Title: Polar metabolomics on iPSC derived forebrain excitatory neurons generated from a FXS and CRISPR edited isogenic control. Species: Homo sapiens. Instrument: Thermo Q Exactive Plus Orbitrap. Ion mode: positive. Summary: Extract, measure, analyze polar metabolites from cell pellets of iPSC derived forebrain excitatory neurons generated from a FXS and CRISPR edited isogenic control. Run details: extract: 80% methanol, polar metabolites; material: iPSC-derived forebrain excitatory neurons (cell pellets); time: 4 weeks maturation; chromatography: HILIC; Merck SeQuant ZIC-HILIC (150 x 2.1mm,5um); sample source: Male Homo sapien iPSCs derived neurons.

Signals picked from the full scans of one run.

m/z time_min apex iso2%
178.147 3.89 3.2e4 -
104.118 3.89 3.0e4 -
102.128 3.91 1.9e5 -
170.088 3.91 1.4e5 -
207.017 3.91 7.2e4 -
189.113 3.91 5.4e4 -
238.180 3.91 4.2e4 -
226.124 3.91 3.0e4 -
142.061 3.91 2.8e4 -
132.056 3.94 5.7e4 -
96.056 3.94 4.4e4 -
141.077 3.94 4.2e4 -
172.169 3.96 3.9e4 -
289.118 3.98 7.0e4 -
75.056 3.98 5.2e4 -
175.123 3.98 4.2e4 -
72.081 4.01 4.9e5 -
115.050 4.01 8.3e4 -
229.154 4.01 5.3e4 -
663.453 4.01 4.4e4 -
183.088 4.01 3.6e4 -
232.142 4.03 1.0e5 -
182.048 4.03 8.5e4 -
124.039 4.03 7.1e4 -
111.075 4.03 6.0e4 -
208.097 4.03 5.1e4 -
84.045 4.03 5.1e4 -
167.118 4.03 5.1e4 -
130.098 4.03 5.1e4 -
181.097 4.03 4.9e4 -
218.103 4.03 4.9e4 -
203.183 4.03 4.1e4 -
118.123 4.06 1.9e5 -
214.107 4.06 1.1e5 -
232.165 4.06 8.8e4 -
130.050 4.06 4.1e4 -
193.002 4.06 3.6e4 -
101.116 4.06 2.8e4 -
85.029 4.08 9.5e4 -
217.118 4.08 8.7e4 -
